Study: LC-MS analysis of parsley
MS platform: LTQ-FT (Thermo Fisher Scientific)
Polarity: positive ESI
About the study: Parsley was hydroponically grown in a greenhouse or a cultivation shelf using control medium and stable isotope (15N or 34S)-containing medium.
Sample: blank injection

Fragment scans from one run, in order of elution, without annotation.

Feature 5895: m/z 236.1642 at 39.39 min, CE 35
221.051(34)
165.970(999)
151.001(94)

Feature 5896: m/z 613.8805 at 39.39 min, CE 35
605.699(999)
596.670(423)
578.258(199)
550.956(414)
549.805(558)
501.057(604)
494.728(312)
399.420(536)
376.226(265)

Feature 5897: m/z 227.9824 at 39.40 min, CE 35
210.109(96)
209.143(80)
192.209(38)
186.900(999)
183.165(29)
171.180(35)
108.952(21)

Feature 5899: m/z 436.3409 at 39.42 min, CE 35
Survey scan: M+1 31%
395.254(31)
391.047(999)
149.043(58)

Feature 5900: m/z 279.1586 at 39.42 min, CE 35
261.204(99)
243.277(34)
238.003(29)
204.902(999)
166.960(22)
148.937(311)
95.018(23)

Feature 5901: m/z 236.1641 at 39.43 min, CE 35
221.169(32)
165.985(999)
150.991(92)

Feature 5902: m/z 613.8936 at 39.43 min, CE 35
598.465(405)
594.730(452)
568.136(494)
534.003(783)
508.344(718)
503.495(314)
434.461(399)
373.232(406)
346.086(355)
287.019(999)
256.901(588)

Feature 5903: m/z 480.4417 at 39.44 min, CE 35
464.789(109)
463.190(596)
462.225(999)
458.504(451)
457.102(139)
450.929(209)
448.177(99)
445.435(263)
435.049(179)
434.152(326)
427.177(239)
409.203(99)
406.986(181)
400.962(345)
382.074(240)
315.219(456)

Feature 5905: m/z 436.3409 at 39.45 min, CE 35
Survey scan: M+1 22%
391.112(999)
390.464(125)
373.068(20)
278.967(32)
258.820(25)
149.031(43)

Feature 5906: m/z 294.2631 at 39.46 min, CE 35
276.918(30)
276.051(54)
248.940(999)

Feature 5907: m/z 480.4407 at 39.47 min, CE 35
466.056(315)
462.739(999)
460.095(871)
449.906(755)
445.204(261)
444.342(236)
437.416(347)
435.204(436)
434.003(252)
431.675(363)
407.066(224)
382.164(411)
338.857(294)
285.167(500)
272.140(189)
190.981(341)
176.187(280)

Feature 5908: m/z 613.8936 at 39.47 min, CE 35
613.889(140)
595.494(177)
594.133(194)
577.911(278)
568.032(283)
554.406(410)
523.135(194)
516.078(840)
508.512(999)

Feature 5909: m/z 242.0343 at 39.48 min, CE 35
224.245(457)
218.924(64)
217.801(21)
214.857(29)
214.210(88)
206.201(195)
205.156(280)
200.807(999)
200.141(207)
196.177(111)
195.101(123)
185.160(113)
184.096(108)
183.049(64)
176.865(25)
164.938(29)
150.047(35)
148.938(253)
144.889(45)
143.080(82)
139.062(43)
135.140(25)
128.961(50)
127.022(47)
122.923(74)
121.030(209)
114.107(47)
112.046(33)
110.148(62)
97.118(156)
80.996(45)
70.990(21)

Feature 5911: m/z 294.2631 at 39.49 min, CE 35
276.974(42)
275.957(26)
252.883(21)
249.054(999)
231.081(41)
172.897(23)

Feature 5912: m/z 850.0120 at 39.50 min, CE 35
813.839(723)
759.875(519)
736.401(999)
301.150(438)

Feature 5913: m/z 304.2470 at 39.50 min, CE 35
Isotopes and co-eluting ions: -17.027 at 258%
286.968(999)
286.213(574)
283.202(58)
280.955(69)
276.207(40)
275.008(30)
267.916(39)
262.873(483)
259.005(437)
258.079(239)
255.017(22)
251.144(59)
243.133(23)
241.171(460)
223.081(52)
218.872(92)
218.015(27)
208.026(31)
199.055(124)
186.143(27)
185.034(118)
183.092(214)
174.054(29)
169.193(43)
159.033(23)
100.881(93)
87.963(22)

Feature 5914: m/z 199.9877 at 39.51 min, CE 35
183.044(31)
182.019(45)
181.098(22)
176.857(22)
158.938(999)
110.966(20)
98.117(23)
96.042(21)

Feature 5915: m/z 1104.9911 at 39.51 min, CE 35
1022.584(695)
815.973(999)
714.403(936)

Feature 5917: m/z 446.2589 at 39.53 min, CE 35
429.137(999)
414.398(25)
410.981(69)
368.121(25)

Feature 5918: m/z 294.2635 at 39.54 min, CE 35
276.929(49)
275.913(48)
258.948(25)
252.978(41)
249.107(999)
230.999(32)
172.979(30)

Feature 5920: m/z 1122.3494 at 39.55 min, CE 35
990.993(468)
990.052(999)
970.122(99)
890.087(40)
878.938(111)
790.089(97)
778.216(84)
678.297(45)
576.190(160)
349.198(71)
342.014(40)

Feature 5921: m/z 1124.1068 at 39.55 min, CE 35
1108.464(999)
1107.699(691)
1071.641(963)

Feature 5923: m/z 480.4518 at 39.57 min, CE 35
461.915(999)
457.736(176)
435.188(635)
433.933(192)
423.470(653)
396.967(175)
383.171(441)
365.232(398)
206.047(265)

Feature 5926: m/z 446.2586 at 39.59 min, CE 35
429.179(999)
411.325(46)

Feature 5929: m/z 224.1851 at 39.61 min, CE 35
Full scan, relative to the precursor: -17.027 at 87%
208.121(96)
206.999(999)
200.881(45)
193.096(39)
182.846(588)
177.976(30)

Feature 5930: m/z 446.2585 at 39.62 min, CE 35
429.979(23)
429.169(999)
411.039(56)

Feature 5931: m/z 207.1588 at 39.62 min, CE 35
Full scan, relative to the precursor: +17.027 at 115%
189.162(88)
166.025(30)
161.126(27)
151.060(999)
144.978(310)
133.038(521)
107.001(22)
88.947(219)

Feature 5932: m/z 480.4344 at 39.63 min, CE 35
464.150(285)
463.243(999)
462.223(816)
438.889(529)
434.258(258)
421.083(323)
399.142(257)
380.022(355)
372.183(274)
336.327(469)
280.126(175)
259.105(322)
199.110(208)

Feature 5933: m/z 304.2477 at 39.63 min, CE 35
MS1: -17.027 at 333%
285.688(378)
284.073(53)
280.691(110)
269.123(117)
268.062(54)
262.859(999)
258.976(757)
258.120(92)
251.264(36)
246.105(23)
241.170(644)
239.193(25)
231.925(55)
218.892(25)
215.158(94)
213.052(76)
190.979(44)
176.842(50)
169.090(25)
133.880(23)
102.944(23)

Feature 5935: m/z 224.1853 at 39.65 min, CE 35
208.058(124)
207.102(999)
200.798(63)
193.165(35)
182.825(817)

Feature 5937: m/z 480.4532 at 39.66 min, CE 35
462.287(919)
444.653(446)
434.969(276)
434.259(999)
421.816(425)
417.236(318)
412.918(127)
406.909(166)
400.921(127)
394.020(205)
380.812(213)
335.807(205)
289.298(433)
256.959(101)
225.156(218)
193.129(178)
161.196(329)

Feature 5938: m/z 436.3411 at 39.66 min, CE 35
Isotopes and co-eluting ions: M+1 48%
425.319(58)
421.047(65)
420.142(87)
419.151(31)
402.036(75)
392.996(32)
392.020(999)
391.220(225)
377.729(46)
365.098(27)
310.781(41)
278.829(24)
170.178(25)

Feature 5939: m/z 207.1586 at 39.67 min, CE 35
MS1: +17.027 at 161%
189.131(77)
165.047(24)
151.014(999)
145.000(263)
133.056(471)
118.942(23)
100.925(32)
88.918(211)

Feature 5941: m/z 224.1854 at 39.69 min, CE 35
208.121(66)
207.108(999)
206.016(49)
200.811(41)
193.057(48)
182.944(712)
178.065(48)
165.103(22)

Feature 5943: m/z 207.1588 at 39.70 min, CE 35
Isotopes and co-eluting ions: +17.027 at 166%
189.069(98)
165.873(50)
163.142(23)
151.088(999)
144.954(317)
133.026(471)
123.052(38)
100.856(27)
88.940(195)

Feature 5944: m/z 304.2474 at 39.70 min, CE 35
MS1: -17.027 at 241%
286.876(999)
286.133(410)
276.850(30)
263.775(23)
262.792(394)
259.227(45)
245.065(46)
241.090(182)
236.956(30)
218.829(25)
215.196(112)
199.025(45)
190.114(36)
186.219(30)
183.208(146)
96.997(25)

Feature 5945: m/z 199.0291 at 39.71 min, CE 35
181.148(417)
163.128(282)
157.954(934)
156.150(106)
142.073(139)
139.074(113)
138.138(97)
135.087(135)
128.139(264)
124.997(172)
124.046(86)
123.033(108)
121.073(553)
115.090(86)
114.009(251)
110.964(577)
109.949(82)
109.087(141)
107.066(496)
99.942(262)
98.065(83)
96.986(931)
96.008(99)
94.989(460)
92.881(486)
85.963(186)
85.054(86)
84.104(96)
82.986(999)
80.994(424)
78.977(212)
71.952(148)
70.910(103)
69.917(56)
68.909(473)
66.913(152)

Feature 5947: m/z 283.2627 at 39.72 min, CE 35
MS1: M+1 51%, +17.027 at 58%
268.132(32)
266.966(46)
265.165(999)
254.840(43)
247.292(333)
242.042(53)
241.139(111)
240.183(23)
239.104(23)
237.046(59)
225.143(21)
223.174(37)
213.244(42)
199.124(24)
191.097(27)
177.075(73)
169.124(28)
167.148(21)
163.076(63)
151.088(21)
137.177(57)
135.042(86)
129.078(22)
125.057(21)
123.045(91)
121.083(76)
109.079(102)
97.084(53)
94.964(146)
80.903(36)

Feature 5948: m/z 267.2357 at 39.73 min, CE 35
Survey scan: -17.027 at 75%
250.973(198)
250.197(240)
249.110(999)
238.981(73)
234.862(294)
231.006(88)
225.934(41)
225.113(134)
221.194(112)
211.008(194)
209.161(292)
205.074(77)
201.181(35)
195.163(23)
185.161(34)
179.035(68)
169.081(141)
160.946(37)
154.881(147)
151.074(104)
149.147(34)
147.010(51)
139.111(77)
137.088(34)
135.002(33)
130.987(23)
119.031(43)
111.048(77)
109.128(135)
105.131(26)
99.985(29)
98.986(45)
97.019(41)
94.993(72)
85.064(27)
82.920(29)

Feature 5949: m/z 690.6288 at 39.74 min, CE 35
673.552(275)
672.286(999)
671.547(130)
643.826(131)
